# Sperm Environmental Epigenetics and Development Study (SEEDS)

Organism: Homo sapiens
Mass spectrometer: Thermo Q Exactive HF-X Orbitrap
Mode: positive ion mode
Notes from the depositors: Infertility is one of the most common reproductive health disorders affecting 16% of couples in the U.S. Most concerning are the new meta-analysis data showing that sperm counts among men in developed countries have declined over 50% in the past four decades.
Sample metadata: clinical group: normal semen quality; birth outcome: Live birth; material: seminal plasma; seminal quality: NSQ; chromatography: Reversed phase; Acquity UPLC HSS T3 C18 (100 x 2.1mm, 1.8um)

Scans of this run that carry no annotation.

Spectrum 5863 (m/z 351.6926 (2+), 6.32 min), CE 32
m/z,相対強度
336.935,41
218.865,23
215.666,22
201.124,27
132.104,25
118.087,23
110.071,100
86.097,54
84.045,21
72.081,23
70.065,21

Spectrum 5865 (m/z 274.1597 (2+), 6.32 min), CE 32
m/z,相対強度
265.656,21
265.155,79
256.651,22
256.149,77
247.140,8
242.654,28
242.152,100
233.649,17
233.147,73
224.142,9
219.150,8
207.113,10
193.116,8
186.108,8
184.110,14
177.102,8
163.105,8
110.072,20

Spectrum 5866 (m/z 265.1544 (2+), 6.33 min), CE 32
m/z,相対強度
256.650,6
256.149,23
247.145,4
242.654,9
242.152,42
233.649,8
233.147,29
224.143,5
184.111,5
122.088,38
121.084,69
120.081,98
118.075,75
117.074,83
116.071,100
110.072,7
71.069,6
70.065,12

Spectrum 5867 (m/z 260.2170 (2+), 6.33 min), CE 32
m/z,相対強度
462.289,11
461.303,52
416.279,15
415.296,10
391.293,20
260.217,39
252.711,16
252.206,26
251.704,100
214.168,11
213.961,10
203.940,10
185.929,9
183.912,12
112.112,26
85.029,24
84.081,24
58.066,21

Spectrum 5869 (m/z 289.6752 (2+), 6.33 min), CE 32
m/z,相対強度
427.292,21
418.312,15
417.311,72
400.295,13
399.302,20
334.239,19
289.676,28
280.671,13
257.667,19
248.663,39
240.156,12
239.656,29
200.154,13
134.045,100
116.035,24
88.039,59
84.081,22
74.024,17

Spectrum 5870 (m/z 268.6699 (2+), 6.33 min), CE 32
m/z,相対強度
479.309,25
462.304,17
461.301,86
443.288,10
434.290,13
416.283,18
415.296,19
259.665,14
245.675,24
245.175,100
237.165,6
236.668,16
236.171,21
112.112,9
110.071,10
84.081,11
81.071,9
76.040,12

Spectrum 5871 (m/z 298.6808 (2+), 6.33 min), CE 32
m/z,相対強度
417.309,43
301.059,100
290.178,23
289.676,75
285.026,19
284.030,31
283.039,36
282.053,31
281.050,70
280.670,21
257.667,25
248.662,46
239.656,22
235.671,26
134.045,71
116.034,16
88.040,46
84.081,17

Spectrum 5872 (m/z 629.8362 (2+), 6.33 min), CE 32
m/z,相対強度
752.387,9
752.051,9
609.331,8
608.838,20
608.340,68
607.842,100
599.828,13
599.331,26
598.836,9
235.146,11
234.108,14
186.124,14
147.077,14
136.076,20
130.050,13
129.102,57
110.096,16
110.073,16

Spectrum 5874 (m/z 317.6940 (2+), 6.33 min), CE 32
m/z,相対強度
309.190,22
308.689,56
300.185,33
299.684,98
297.186,9
290.679,22
284.171,48
267.150,14
266.162,33
156.077,28
152.057,16
147.114,16
136.087,9
130.086,9
129.103,20
110.071,100
84.081,31
81.070,10

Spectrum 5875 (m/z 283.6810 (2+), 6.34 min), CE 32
m/z,相対強度
479.315,8
302.796,9
302.058,8
301.060,30
286.012,12
283.677,33
275.178,26
274.674,100
268.982,12
266.168,20
265.669,47
251.674,19
219.137,12
218.631,12
120.081,20
110.071,39
70.066,10
60.045,10

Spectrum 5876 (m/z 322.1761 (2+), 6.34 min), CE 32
m/z,相対強度
313.171,18
304.666,9
304.168,44
297.187,8
295.164,9
293.138,26
276.128,13
275.187,10
275.125,100
258.100,10
218.868,11
213.125,8
156.077,89
119.086,8
117.070,7
110.072,76
93.070,8
81.070,10

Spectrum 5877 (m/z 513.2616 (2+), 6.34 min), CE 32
m/z,相対強度
813.424,10
785.426,7
714.337,6
513.260,59
506.910,6
504.258,5
475.751,7
237.133,6
213.098,20
209.139,8
201.124,7
129.103,10
110.072,100
88.040,7
86.097,12
84.081,9
84.044,10
72.081,7

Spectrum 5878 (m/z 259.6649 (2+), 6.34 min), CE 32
m/z,相対強度
462.310,8
461.302,37
416.282,11
415.293,8
391.297,17
251.704,70
227.939,13
213.960,10
213.920,8
203.938,11
201.112,42
185.928,10
183.912,13
112.112,18
85.028,100
84.081,18
76.039,10
58.065,13

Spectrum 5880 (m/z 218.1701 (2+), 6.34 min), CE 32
m/z,相対強度
206.978,13
205.012,100
204.015,12
203.973,15
200.652,35
190.996,12
187.977,11
187.002,21
186.654,10
186.005,15
183.915,18
173.049,17
173.014,10
129.091,88
113.980,11
84.959,16
84.081,16
70.065,20

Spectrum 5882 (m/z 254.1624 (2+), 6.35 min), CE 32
m/z,相対強度
245.661,16
245.158,54
236.655,31
236.153,100
223.163,39
214.157,38
187.114,11
180.109,18
167.118,22
158.113,19
70.065,12
51.926,12

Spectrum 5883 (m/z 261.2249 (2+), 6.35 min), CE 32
m/z,相対強度
464.391,7
394.318,4
393.312,24
376.280,5
303.233,4
261.227,55
253.214,25
252.712,100
252.208,5
224.184,9
215.177,9
201.180,6
144.129,3
112.112,25
86.096,3
85.029,5
84.081,19
58.065,17

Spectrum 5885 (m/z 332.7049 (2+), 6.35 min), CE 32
m/z,相対強度
335.777,26
332.704,61
324.165,47
323.699,77
319.096,97
315.193,87
314.696,31
314.202,37
310.166,31
305.687,43
301.159,44
301.085,68
292.152,35
291.698,40
152.057,100
123.045,33
110.072,32
84.081,58

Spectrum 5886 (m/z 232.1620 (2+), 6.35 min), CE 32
m/z,相対強度
391.259,30
223.659,22
223.157,88
214.653,23
214.152,91
202.132,22
201.162,46
193.128,21
192.156,48
188.117,100
187.164,22
174.120,60
167.112,29
166.123,34
165.115,32
152.126,21
84.081,63
55.055,33

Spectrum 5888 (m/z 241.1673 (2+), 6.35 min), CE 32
m/z,相対強度
391.258,20
232.162,25
223.659,24
223.157,100
214.152,29
202.132,16
201.162,31
188.619,14
188.118,69
187.164,10
183.912,13
174.120,25
167.112,18
166.123,22
165.115,15
152.126,10
84.081,25
55.055,16

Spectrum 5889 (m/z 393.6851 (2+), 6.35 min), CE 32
m/z,相対強度
562.252,19
398.169,17
329.146,17
311.138,15
255.104,26
234.108,16
225.126,15
224.105,17
199.069,18
197.128,97
185.092,23
157.098,19
147.077,51
130.050,91
102.055,27
86.096,46
84.045,79
70.065,100

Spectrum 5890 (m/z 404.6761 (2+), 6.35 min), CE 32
m/z,相対強度
584.230,24
562.244,7
487.177,23
456.170,6
400.145,10
369.140,4
359.115,7
293.119,18
292.618,100
284.109,4
225.124,7
197.128,37
185.094,5
157.098,6
147.077,5
86.096,18
84.044,11
70.065,46

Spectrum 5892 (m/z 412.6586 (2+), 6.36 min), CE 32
m/z,相対強度
412.659,100
404.145,28
395.142,12
390.648,12
390.148,36
381.142,9
375.146,11
348.628,16
325.627,14
324.619,17
315.615,13
310.622,14
301.617,11
295.617,10
282.110,9
281.101,10
101.071,10
84.044,11

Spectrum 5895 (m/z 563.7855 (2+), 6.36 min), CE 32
m/z,相対強度
915.475,7
914.476,16
886.477,9
815.405,11
563.786,100
526.768,5
526.269,10
516.242,8
512.276,5
448.740,6
231.097,8
213.098,39
203.103,8
195.088,5
159.093,7
130.066,6
110.071,97
84.045,5

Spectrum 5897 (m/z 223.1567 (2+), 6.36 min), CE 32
m/z,相対強度
391.258,3
227.022,10
226.043,3
225.043,100
223.154,4
214.653,4
214.151,17
209.011,4
207.032,9
193.128,3
188.117,11
174.120,9
167.112,3
165.115,5
161.113,3
93.070,4
84.081,7
55.055,3

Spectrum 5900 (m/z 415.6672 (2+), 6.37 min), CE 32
m/z,相対強度
809.340,6
808.334,15
415.665,54
332.223,4
300.157,26
272.161,10
254.149,5
229.156,7
197.128,8
187.072,42
169.060,8
159.077,16
129.102,6
116.070,72
110.071,12
86.096,100
84.081,7
70.065,12

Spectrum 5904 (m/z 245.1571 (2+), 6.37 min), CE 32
m/z,相対強度
231.971,7
220.886,10
218.870,12
217.956,13
217.136,17
213.961,9
212.946,9
199.944,8
183.912,29
172.112,7
164.900,7
154.073,20
120.081,100
113.034,21
104.108,6
98.060,10
86.096,17
70.065,80

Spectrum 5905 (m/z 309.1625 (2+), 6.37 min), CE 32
m/z,相対強度
500.280,11
325.214,21
300.681,23
300.161,29
299.684,16
291.153,20
284.177,11
262.893,23
236.880,13
218.869,26
208.886,19
156.077,14
110.071,100
99.081,14
84.081,25
84.044,12
81.070,32
70.065,11

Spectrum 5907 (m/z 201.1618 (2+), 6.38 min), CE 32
m/z,相対強度
338.282,8
291.243,10
201.164,11
192.658,23
192.157,100
191.060,14
187.020,9
178.160,12
173.049,57
171.134,21
166.123,12
159.013,31
155.037,13
152.125,13
139.117,28
93.070,12
84.960,13
84.081,12

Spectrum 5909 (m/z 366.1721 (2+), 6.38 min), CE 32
m/z,相対強度
428.189,21
400.197,9
393.725,8
384.168,8
322.147,9
321.647,34
301.129,28
284.104,8
263.137,9
247.110,9
205.080,17
136.075,22
110.072,100
90.055,14
88.040,7
84.045,73
72.081,44
56.050,13

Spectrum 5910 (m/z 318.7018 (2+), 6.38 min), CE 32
m/z,相対強度
444.288,8
318.701,100
310.187,16
309.685,51
301.190,8
300.686,26
300.189,9
299.199,11
292.186,7
291.683,16
284.171,20
266.158,11
220.883,7
156.076,13
130.087,7
129.102,11
110.071,59
84.081,45

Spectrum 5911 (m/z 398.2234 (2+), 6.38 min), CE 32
m/z,相対強度
583.328,4
486.274,7
390.220,6
389.217,46
361.223,7
310.177,4
293.171,5
292.669,5
292.165,34
244.140,10
243.639,72
213.123,36
195.113,31
181.116,25
126.055,7
116.071,7
110.072,6
70.065,100

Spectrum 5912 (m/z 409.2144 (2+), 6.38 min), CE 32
m/z,相対強度
720.360,15
623.315,37
526.262,20
492.739,19
443.208,13
409.213,90
388.846,13
388.513,15
360.686,48
312.162,16
212.139,17
195.114,16
152.071,15
126.055,28
110.071,80
98.060,18
72.081,53
70.065,100

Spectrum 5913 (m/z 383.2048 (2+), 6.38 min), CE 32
m/z,相対強度
390.682,6
383.206,100
374.702,22
374.199,59
373.714,23
365.201,8
245.843,5
216.784,6
184.549,5
146.293,6
112.088,10
110.072,20
89.196,5
84.081,6
84.044,8
70.065,17
70.029,4

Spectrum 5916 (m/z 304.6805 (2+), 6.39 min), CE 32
m/z,相対強度
479.308,9
461.298,8
443.289,14
416.293,6
415.291,17
397.285,17
277.664,17
268.657,9
259.164,7
254.663,11
240.665,9
218.867,9
146.081,19
130.051,7
102.055,12
100.076,7
84.081,7
84.044,100

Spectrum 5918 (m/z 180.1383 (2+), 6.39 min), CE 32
m/z,相対強度
171.133,13
149.025,9
149.000,8
147.966,19
145.966,9
139.019,13
134.097,11
121.008,14
116.986,11
106.992,8
105.033,16
103.940,14
102.970,14
100.952,9
88.953,11
84.960,100
84.081,12
70.942,8

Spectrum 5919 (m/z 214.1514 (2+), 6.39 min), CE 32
m/z,相対強度
302.776,7
219.934,9
217.955,11
214.153,49
203.939,19
201.922,33
199.944,6
186.933,8
185.929,11
183.913,100
182.941,7
174.121,7
168.925,17
161.112,7
141.002,7
93.070,8
84.081,14
55.935,5

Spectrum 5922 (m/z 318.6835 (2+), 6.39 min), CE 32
m/z,相対強度
322.948,17
310.189,26
309.690,58
300.690,37
300.186,15
299.204,13
291.683,36
284.173,31
266.163,16
220.885,21
218.869,27
202.873,16
159.116,14
156.078,23
129.104,18
110.071,100
84.081,68
81.070,15

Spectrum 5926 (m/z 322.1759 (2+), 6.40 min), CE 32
m/z,相対強度
313.686,45
308.935,53
304.177,59
297.100,43
275.125,63
218.869,49
208.880,43
175.118,56
156.076,88
110.072,100
84.081,62
59.938,57
59.932,41

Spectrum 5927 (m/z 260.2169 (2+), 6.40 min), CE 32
m/z,相対強度
415.294,10
391.296,16
252.206,13
251.704,61
227.939,13
227.656,22
219.146,11
218.653,12
214.167,10
213.961,10
210.138,17
203.937,10
201.112,38
183.913,13
112.112,18
85.028,100
84.081,20
58.065,12

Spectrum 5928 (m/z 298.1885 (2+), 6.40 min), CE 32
m/z,相対強度
481.328,35
436.311,16
435.321,14
417.311,21
259.665,14
250.660,19
241.655,30
240.149,13
236.662,24
232.649,15
228.159,29
227.657,100
219.147,25
218.652,34
213.659,23
210.138,24
99.008,23
87.055,46

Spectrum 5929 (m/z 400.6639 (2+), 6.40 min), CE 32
m/z,相対強度
688.238,3
687.238,11
483.146,8
457.185,3
400.664,6
368.120,9
340.125,4
271.104,4
253.093,13
225.098,2
188.071,3
164.081,2
159.092,4
156.077,2
110.071,38
87.100,3
86.096,100
69.070,9

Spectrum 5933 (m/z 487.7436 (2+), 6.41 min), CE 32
m/z,相対強度
761.386,11
760.384,40
662.318,8
661.317,32
532.273,31
380.695,12
241.133,12
240.135,7
229.118,14
215.103,35
213.144,7
212.140,8
201.124,19
187.108,100
186.123,9
141.102,11
110.072,7
72.081,72

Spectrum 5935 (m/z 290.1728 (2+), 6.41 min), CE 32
m/z,相対強度
464.319,40
463.314,39
418.306,45
417.311,46
290.175,47
281.171,48
280.671,27
272.163,36
246.165,29
242.154,25
237.163,66
228.158,91
227.659,63
218.868,28
114.102,40
98.024,33
88.040,100
55.054,26

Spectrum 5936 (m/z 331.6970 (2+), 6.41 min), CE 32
m/z,相対強度
323.191,28
322.693,100
314.195,22
313.686,40
312.179,62
304.686,28
218.878,13
175.118,35
156.593,18
110.072,28
107.415,13
103.886,15
84.081,14

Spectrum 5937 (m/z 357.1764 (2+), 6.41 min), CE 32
m/z,相対強度
485.237,27
372.153,17
338.181,5
285.119,29
229.118,13
225.099,17
202.127,8
201.124,100
183.114,10
156.103,10
156.077,21
141.103,9
138.067,5
110.071,53
88.039,5
86.097,39
84.044,7
74.060,10

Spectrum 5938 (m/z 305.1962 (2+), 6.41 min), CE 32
m/z,相対強度
399.301,11
296.683,100
296.192,16
287.677,20
278.674,18
264.678,23
255.669,17
241.672,30
220.884,19
218.869,33
202.873,12
165.116,9
146.082,17
130.050,10
102.055,10
100.076,8
84.081,23
84.045,81

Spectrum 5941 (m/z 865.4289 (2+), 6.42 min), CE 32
m/z,相対強度
1030.494,6
931.428,8
865.424,100
856.418,5
839.379,5
793.888,6
793.600,7
778.375,5
474.185,5
284.137,6
251.102,7
245.077,7
230.114,7
223.108,12
138.053,7
136.075,8
129.102,9
119.081,8

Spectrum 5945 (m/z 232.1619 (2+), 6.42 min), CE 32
m/z,相対強度
302.808,9
223.157,13
217.955,34
213.959,22
205.075,10
201.922,32
199.943,26
188.116,21
185.928,13
183.912,86
174.125,12
173.080,35
173.052,8
143.070,24
85.029,100
84.081,16
60.081,13
55.055,7

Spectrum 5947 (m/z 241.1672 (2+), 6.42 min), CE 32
m/z,相対強度
259.050,14
243.021,30
229.919,11
229.001,48
227.937,31
227.020,55
226.970,10
223.158,14
211.028,8
210.988,7
209.012,10
201.923,29
196.921,9
195.149,11
192.982,8
185.927,8
183.912,100
165.901,8

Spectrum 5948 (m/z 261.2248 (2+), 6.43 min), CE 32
m/z,相対強度
464.385,7
394.316,4
393.312,26
376.284,4
336.255,4
261.226,61
253.213,29
252.711,100
252.206,9
224.182,11
215.181,10
201.179,3
112.112,26
99.081,4
98.096,4
84.081,26
70.065,4
58.065,22

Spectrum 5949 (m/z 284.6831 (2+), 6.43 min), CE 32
m/z,相対強度
482.329,5
481.327,25
464.316,8
463.317,30
445.306,5
436.302,10
418.296,8
276.178,6
275.678,15
266.672,5
257.667,5
252.675,8
243.671,4
188.068,100
138.053,22
110.072,5
70.065,4
60.045,54

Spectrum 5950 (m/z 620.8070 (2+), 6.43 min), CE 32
m/z,相対強度
1029.519,7
1028.519,15
1001.523,4
1000.521,10
929.451,8
630.283,5
620.808,100
612.294,7
583.793,5
583.294,9
216.098,6
213.098,42
195.087,4
188.104,4
159.092,10
130.066,5
110.071,85
86.096,5

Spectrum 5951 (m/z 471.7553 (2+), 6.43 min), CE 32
m/z,相対強度
841.444,12
713.416,24
712.413,100
625.380,16
471.756,35
463.251,12
462.753,28
231.098,51
203.103,83
185.093,14
168.065,18
140.070,30
120.081,16
110.072,18
102.056,14
84.081,11
84.044,18
74.060,38

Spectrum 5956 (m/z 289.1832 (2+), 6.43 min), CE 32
m/z,相対強度
463.315,64
417.309,53
334.237,29
272.619,34
263.612,27
241.657,45
236.662,35
231.141,27
227.656,100
218.650,41
210.138,37
156.077,31
110.071,43
99.007,32
88.039,47
87.055,61
86.096,59
55.055,27

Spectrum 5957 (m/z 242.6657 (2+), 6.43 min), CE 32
m/z,相対強度
256.178,7
239.150,11
229.920,8
229.004,10
227.938,33
227.087,7
213.924,7
203.940,7
201.922,30
196.921,13
196.171,7
184.914,9
183.912,100
116.071,10
104.108,8
86.097,7
72.081,9
70.065,7

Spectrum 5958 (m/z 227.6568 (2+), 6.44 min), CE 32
m/z,相対強度
227.658,16
218.652,18
213.960,15
213.922,17
213.662,14
212.945,14
204.655,14
203.939,94
201.922,28
196.918,14
186.937,37
185.927,69
183.912,100
178.577,17
168.926,77
167.918,15
84.959,21
84.081,29

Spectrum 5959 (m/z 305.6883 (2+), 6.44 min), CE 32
m/z,相対強度
297.627,42
297.184,20
296.682,100
279.171,15
278.670,18
264.674,23
261.635,14
255.670,33
253.120,54
242.176,16
241.673,34
220.884,39
218.869,42
146.083,15
130.050,21
100.112,15
84.081,21
84.044,28

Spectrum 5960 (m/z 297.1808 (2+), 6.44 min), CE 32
m/z,相対強度
300.062,8
299.062,100
285.045,2
283.030,19
281.051,22
267.001,3
265.021,7
227.659,3
226.649,3
87.055,3
73.047,3

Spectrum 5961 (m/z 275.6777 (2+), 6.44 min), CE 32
m/z,相対強度
487.704,7
464.322,27
463.317,100
418.293,24
415.296,23
334.236,7
275.679,14
266.672,9
260.901,14
257.664,10
243.671,14
206.469,6
187.096,10
112.111,12
95.085,8
90.055,15
84.081,25
60.045,82

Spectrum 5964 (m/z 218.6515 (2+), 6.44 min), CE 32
m/z,相対強度
206.980,14
205.012,100
204.969,5
201.047,18
191.059,9
190.995,14
188.970,9
187.002,27
175.002,7
173.045,14
173.013,6
172.983,6
161.012,5
158.996,6
156.992,5
129.091,26
99.080,5
84.959,8

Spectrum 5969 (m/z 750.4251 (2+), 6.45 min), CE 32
m/z,相対強度
888.439,10
746.679,45
746.114,14
745.616,16
743.723,11
741.853,13
537.264,10
424.244,9
204.085,18
195.078,11
185.164,17
168.066,12
144.065,9
138.055,27
129.102,64
129.066,10
126.055,10
110.072,100

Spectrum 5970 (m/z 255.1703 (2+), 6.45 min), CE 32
m/z,相対強度
246.667,14
246.165,46
237.661,27
237.160,100
228.155,12
224.170,23
223.163,10
215.667,12
215.165,45
188.123,11
181.115,10
168.126,28
167.118,11
159.120,10
145.123,10
114.103,13
112.087,9
70.065,9

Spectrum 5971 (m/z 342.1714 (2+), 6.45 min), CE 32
m/z,相対強度
456.227,4
455.224,24
340.197,6
269.160,8
229.118,9
202.128,7
201.123,100
187.073,5
184.097,5
183.113,10
159.077,4
157.081,5
156.102,7
156.077,87
141.102,9
110.072,43
88.039,7
86.096,45

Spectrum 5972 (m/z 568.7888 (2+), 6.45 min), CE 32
m/z,相対強度
898.440,14
897.442,32
798.374,21
760.386,8
669.334,12
568.788,100
560.278,8
547.267,7
538.750,7
241.131,8
240.134,39
212.139,65
201.124,8
195.113,9
156.077,38
114.055,8
113.071,20
110.071,41

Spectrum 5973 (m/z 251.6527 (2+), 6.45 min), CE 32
m/z,相対強度
288.202,83
236.991,100
234.134,20
218.980,63
207.978,20
206.980,100
188.970,64
187.108,57
175.118,21
152.070,25
142.087,17
132.103,17
127.086,20
98.984,18
88.039,24
86.096,35
72.080,28
70.065,23

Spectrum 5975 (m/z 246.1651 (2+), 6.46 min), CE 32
m/z,相対強度
237.661,24
237.160,100
228.155,17
224.169,10
223.162,16
217.954,13
215.667,10
215.165,41
199.943,10
188.122,14
183.912,25
181.114,12
174.127,10
168.126,12
167.117,12
145.123,12
114.103,16
70.065,19

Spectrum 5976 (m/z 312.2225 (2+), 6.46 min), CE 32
m/z,相対強度
299.062,100
297.044,8
283.033,12
281.222,14
281.053,21
205.123,16
203.223,37
156.077,12
135.082,9
130.142,7
129.139,51
112.112,31
110.072,13
95.087,7
91.055,9
84.081,12
83.852,7
59.050,6

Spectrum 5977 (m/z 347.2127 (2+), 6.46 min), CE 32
m/z,相対強度
367.203,25
341.196,46
338.710,30
338.208,86
329.698,69
329.202,93
324.166,39
320.691,64
320.196,24
319.101,22
275.203,29
213.099,43
156.076,84
147.115,20
110.072,60
84.081,100
81.070,28
67.055,19

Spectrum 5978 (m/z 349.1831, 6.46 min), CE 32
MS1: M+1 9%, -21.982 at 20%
m/z,相対強度
349.183,100
348.984,1

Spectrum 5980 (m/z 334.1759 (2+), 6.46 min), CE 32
m/z,相対強度
481.312,22
316.201,27
311.171,56
302.769,25
302.670,23
302.167,35
293.161,100
191.118,24
152.056,70
130.065,23
120.080,26
116.071,58
112.112,39
86.097,21
84.081,41

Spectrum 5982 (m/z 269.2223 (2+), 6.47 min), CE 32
m/z,相対強度
481.328,34
463.316,100
445.309,30
436.305,18
418.296,27
417.316,21
260.669,20
237.669,44
228.665,17
215.676,16
215.158,17
206.155,18
205.123,20
158.159,66
149.646,52
112.113,24
84.081,39
81.070,17

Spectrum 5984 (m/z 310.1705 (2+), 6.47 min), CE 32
m/z,相対強度
312.182,10
301.666,34
301.167,100
300.681,34
292.664,15
292.157,27
291.678,10
286.684,13
283.154,13
278.667,14
278.162,60
277.678,11
269.159,20
249.098,15
221.105,26
156.078,19
112.087,10
110.071,58

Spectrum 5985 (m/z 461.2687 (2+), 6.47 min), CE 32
m/z,相対強度
634.306,16
300.214,11
261.164,14
241.386,13
187.143,26
136.075,16
130.087,20
129.103,33
110.071,100
101.069,16
86.110,13
86.097,57
84.080,60
84.055,13
84.044,38
70.065,30

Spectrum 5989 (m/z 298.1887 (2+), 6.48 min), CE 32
m/z,相対強度
544.709,4
538.349,4
481.320,5
301.061,16
300.063,100
285.029,3
284.030,15
283.039,6
282.051,21
281.052,13
266.022,7
236.660,3
236.163,4
227.655,7
227.152,8
99.008,3
87.056,6
81.070,6
